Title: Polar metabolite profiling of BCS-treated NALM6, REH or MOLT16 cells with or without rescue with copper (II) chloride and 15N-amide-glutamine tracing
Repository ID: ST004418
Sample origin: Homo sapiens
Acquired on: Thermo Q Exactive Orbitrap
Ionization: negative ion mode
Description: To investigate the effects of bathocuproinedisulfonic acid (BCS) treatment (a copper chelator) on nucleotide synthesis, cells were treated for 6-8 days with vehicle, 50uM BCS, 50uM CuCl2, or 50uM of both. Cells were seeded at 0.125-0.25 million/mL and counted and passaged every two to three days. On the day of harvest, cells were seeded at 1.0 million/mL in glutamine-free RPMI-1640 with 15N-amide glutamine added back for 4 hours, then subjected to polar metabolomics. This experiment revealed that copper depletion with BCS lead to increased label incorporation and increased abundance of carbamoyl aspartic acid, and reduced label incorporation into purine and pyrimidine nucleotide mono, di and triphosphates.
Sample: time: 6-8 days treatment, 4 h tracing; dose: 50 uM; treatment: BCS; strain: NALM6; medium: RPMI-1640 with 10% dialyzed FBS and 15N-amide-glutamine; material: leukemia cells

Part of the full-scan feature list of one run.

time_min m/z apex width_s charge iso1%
8.36 487.041 2.6e5 8 1 19
8.36 291.084 2.6e5 10 - -
8.36 157.013 2.5e5 7 - -
8.36 459.045 2.4e5 4 - -
8.36 365.013 2.2e5 8 - -
8.36 295.013 2.1e5 5 - -
8.36 102.977 1.9e5 18 - -
8.36 354.068 1.9e5 9 - -
8.36 449.075 1.8e5 13 - -
8.36 371.029 1.8e5 10 - -
8.36 373.062 1.8e5 12 - -
8.36 303.036 1.7e5 4 - -
8.36 507.013 1.6e5 6 - -
8.36 335.060 1.5e5 12 - -
8.36 293.069 1.4e5 16 - -
8.36 515.035 1.4e5 9 - -
8.36 217.049 1.2e5 9 - -
8.38 263.058 1.3e6 9 1 10
8.38 313.024 8.4e5 4 1 9
8.38 418.996 2.9e5 8 1 19
8.38 293.050 2.7e5 10 - -
8.38 391.001 1.8e5 6 - -
8.38 247.027 1.3e5 6 - -
8.38 325.059 1.2e5 16 - -
8.39 664.118 6.9e5 7 1 25
8.39 291.053 5.3e5 4 - -
8.39 185.970 2.6e5 9 - -
8.39 152.037 2.6e5 10 - -
8.39 352.070 1.5e5 10 - -
8.39 331.556 1.3e5 6 - -
8.39 342.979 1.3e5 9 - -
8.39 219.176 1.3e5 7 - -
8.39 326.074 1.2e5 4 - -
8.41 134.989 8.6e5 10 - -
8.41 170.011 1.9e5 9 - -
8.41 562.064 1.4e5 6 - -
8.44 355.052 1.6e6 12 - -
8.44 88.041 8.0e5 22 - -
8.44 174.042 7.5e5 21 - -
8.44 277.057 6.3e5 10 - -
8.44 380.986 2.9e5 7 1 20
8.44 377.034 2.4e5 26 - -
8.44 192.989 2.3e5 6 - -
8.44 348.057 2.2e5 13 - -
8.44 228.010 2.0e5 6 - -
8.44 395.044 1.9e5 6 - -
8.44 144.032 1.7e5 9 - -
8.44 217.036 1.6e5 6 - -
8.44 377.053 1.4e5 6 - -
8.44 357.058 1.3e5 6 - -
8.44 263.065 1.2e5 4 - -
8.46 259.057 1.2e5 7 - -
8.46 160.993 1.8e6 7 - -
8.46 226.013 8.2e5 4 - -
8.46 158.995 7.0e5 6 - -
8.46 341.975 6.8e5 4 - -
8.46 353.054 6.3e5 9 - -
8.46 277.038 6.1e5 3 - -
8.46 311.062 4.9e5 3 - -
8.46 112.990 4.8e5 6 - -
8.46 239.004 4.5e5 3 - -
8.46 305.016 4.4e5 4 1 4
8.46 279.037 4.3e5 4 - -
8.46 343.052 3.4e5 3 - -
8.46 305.032 3.2e5 4 - -
8.46 160.843 3.1e5 9 - -
8.46 189.042 3.0e5 13 - -
8.46 162.841 3.0e5 7 - -
8.46 249.043 3.0e5 4 - -
8.46 334.058 2.9e5 3 - -
8.46 189.005 2.8e5 12 - -
8.46 286.057 2.7e5 10 1 9
8.46 263.041 2.6e5 8 - -
8.46 350.054 2.5e5 10 - -
8.46 156.031 2.1e5 12 - -
8.46 238.979 2.0e5 4 - -
8.46 307.033 1.6e5 9 - -
8.46 302.052 1.6e5 18 - -
8.46 220.984 1.6e5 9 - -
8.46 325.041 1.3e5 4 - -
8.46 307.063 1.2e5 10 - -
8.46 349.058 1.2e5 6 - -
8.49 262.057 2.8e5 10 - -
8.51 331.029 2.5e5 9 - -
8.54 138.987 1.9e6 6 - -
8.54 364.991 1.5e6 3 - -
8.54 229.987 1.0e6 4 - -
8.54 380.065 8.6e5 4 1 17
8.54 381.049 8.0e5 4 1 11
8.54 350.976 6.7e5 4 - -
8.54 242.177 4.1e5 4 1 20
8.54 362.054 3.0e5 7 - -
8.54 291.084 2.9e5 4 - -
8.54 152.997 2.5e5 9 - -
8.54 540.987 2.3e5 4 - -
8.54 380.052 2.3e5 4 - -
8.54 309.985 1.4e5 4 - -
8.54 395.174 1.2e5 7 - -
8.56 160.026 6.1e5 16 - -
8.56 181.994 5.6e5 7 - -
